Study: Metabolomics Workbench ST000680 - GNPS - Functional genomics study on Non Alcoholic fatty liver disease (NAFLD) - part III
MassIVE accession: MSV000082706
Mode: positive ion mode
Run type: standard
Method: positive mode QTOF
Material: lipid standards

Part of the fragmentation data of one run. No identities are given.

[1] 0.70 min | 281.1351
107.0897 2
116.0523 4
121.0300 2
122.0322 4
123.0358 2
135.0803 3
149.0223 56
150.0263 79
151.0278 100
205.0830 2
206.0920 8
207.0908 22
221.1745 2
281.1347 5

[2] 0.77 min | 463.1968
59.0636 25
296.8681 2
301.1360 4
322.9147 3
341.0227 12
342.0172 3
342.9171 4
360.9617 5
380.9472 9
403.1579 3
418.2080 3
430.0907 7
445.3523 4
463.1941 100

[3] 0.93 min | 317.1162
59.0609 4
88.1118 5
98.9777 8
154.9358 4
196.9380 5
246.2285 3
256.9638 84
257.2388 3
257.9731 8
282.1694 4
282.2549 13
299.2805 6
300.1442 6
317.1145 100

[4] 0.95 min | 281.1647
84.0791 2
122.0333 3
123.0345 4
149.0239 60
150.0259 77
151.0286 100
161.0077 2
205.0796 2
205.0941 3
206.0837 6
206.1026 4
207.0916 17
221.1426 2
281.1649 27

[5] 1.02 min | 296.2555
121.0282 3
149.0231 100
205.0847 20
279.1569 24
296.2553 20

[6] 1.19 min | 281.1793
98.9748 2
121.0286 3
122.0331 3
149.0228 62
150.0267 87
151.0277 100
197.0939 2
198.0808 2
205.0826 3
206.0888 9
207.0899 17
221.0507 2
225.1033 2
263.2289 2

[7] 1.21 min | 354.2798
59.0638 7
87.0460 4
88.1133 72
103.0785 6
175.1276 4
253.1601 10
271.9372 20
296.1886 4
301.2179 6
312.9615 5
319.2651 5
337.2339 12
337.2791 5
354.2764 100

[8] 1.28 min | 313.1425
59.0636 3
65.0450 2
82.0692 1
91.0559 66
149.0232 100
205.0854 40
205.1077 2
226.1154 1
239.0746 5
271.9354 4
296.1841 1
296.2023 2

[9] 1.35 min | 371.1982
59.0625 59
88.1130 4
111.0439 5
129.0521 9
241.1816 3
250.9707 4
266.9886 5
267.0019 5
268.9786 6
308.9456 5
311.1926 3
354.3618 3
355.0670 12
371.1965 100

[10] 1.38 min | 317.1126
59.0631 4
98.9766 8
102.0893 4
128.9541 5
214.8659 4
256.8799 4
256.9655 73
257.2637 3
258.1632 3
282.2062 3
282.2477 12
300.2494 2
300.2607 4
317.1162 100

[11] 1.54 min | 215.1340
70.0719 8
98.9783 19
113.9490 91
123.0790 20
131.0761 43
131.9571 5
151.1125 11
154.9734 48
154.9853 23
155.0793 6
173.0907 6
173.1277 100

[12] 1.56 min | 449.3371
59.0635 35
88.1131 5
284.9397 6
298.2952 4
449.3362 100

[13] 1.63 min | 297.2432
121.0279 3
122.0313 2
149.0229 100
150.0267 95
205.0848 8
206.0881 23
214.1631 1
237.0160 1
238.1577 1
255.2226 1
279.1552 2
279.2249 1
279.2378 3
280.1613 43

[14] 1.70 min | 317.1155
59.0644 4
98.9766 8
214.9508 7
256.9642 80
257.9639 6
264.2375 4
282.2216 4
282.2511 7
298.9256 3
300.1184 3
300.1776 3
300.2126 5
300.2525 5
317.1137 100

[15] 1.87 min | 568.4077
104.1067 1
184.0728 14
492.3423 5
510.3535 100
568.4050 16

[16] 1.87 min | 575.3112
59.0618 8
149.0241 16
150.0256 5
205.0857 11
206.0863 7
279.1573 25
280.1622 30
297.1765 5
473.2602 3
493.3488 2
515.0484 2
532.3297 3
533.3397 1
575.3088 100

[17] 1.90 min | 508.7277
59.0632 9
184.0689 72
230.2498 100
231.1849 17
367.2963 22
446.8100 32
455.3397 8
491.2756 33
491.2880 25
491.3201 17
492.2747 33
492.3460 75

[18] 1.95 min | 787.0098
104.1083 1
473.2633 21
532.3351 100
533.3356 1
787.0071 27

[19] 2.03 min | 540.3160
104.1091 12
133.0890 2
184.0735 1
203.0142 3
262.0789 5
372.9828 2
473.2996 3
485.1905 2
489.2311 2
492.2687 2
523.4229 2
523.4438 3
532.3370 6
540.3187 100

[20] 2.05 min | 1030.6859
104.1042 3
104.1110 4
473.2658 2
532.3218 12
532.3417 7
533.3146 3
533.3375 9
971.0680 5
1000.6324 4
1019.7177 23
1030.6808 100

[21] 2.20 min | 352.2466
59.0639 4
74.0985 100
126.0922 3
149.0241 4
258.1736 3
269.0292 4
279.0921 5
289.9196 3
317.2398 6
334.2019 4
335.1962 3
335.2127 3
335.2350 7
335.2952 13

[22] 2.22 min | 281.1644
121.0278 5
122.0327 5
123.0322 4
127.0867 2
149.0230 63
150.0262 88
151.0275 100
205.0872 9
206.0867 9
207.0901 24
253.1736 1
281.1618 32

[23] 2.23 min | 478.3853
59.0600 4
88.0788 2
88.1133 100
355.0840 4
443.2433 12
460.2593 5
478.3902 88

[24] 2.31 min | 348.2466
98.9835 24
113.0615 16
136.0637 11
151.0657 9
176.9907 9
211.0874 10
239.2339 23
257.2486 13
276.8881 8
313.1666 14
313.2741 100
331.0016 13
331.0135 19
331.2860 52

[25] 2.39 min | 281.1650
65.0403 2
121.0302 6
122.0299 5
123.0350 4
149.0237 54
149.0456 2
150.0264 80
151.0278 100
205.0845 8
206.0845 11
207.0888 26
220.9737 2
239.1509 2
281.1659 34

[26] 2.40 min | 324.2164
80.9491 4
149.0196 26
205.0836 31
223.1031 9
241.1243 7
279.1577 56
324.2125 100

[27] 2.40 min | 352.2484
59.0649 6
74.0983 100
149.0221 17
279.0864 10
335.2206 4
335.2728 14

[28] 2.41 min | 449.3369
59.0643 100
345.0061 20
367.2437 41

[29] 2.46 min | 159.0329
54.9886 13
71.9537 6
97.0672 2
98.9759 100
99.9794 2
117.0993 2
141.0417 1
141.0533 2
141.0919 6
159.0310 6

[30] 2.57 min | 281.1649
65.0384 2
93.0311 2
94.0329 2
121.0287 6
122.0322 4
123.0326 4
149.0220 62
150.0261 80
151.0271 100
158.9948 2
205.0861 5
206.0919 11
207.0905 24
281.1624 32
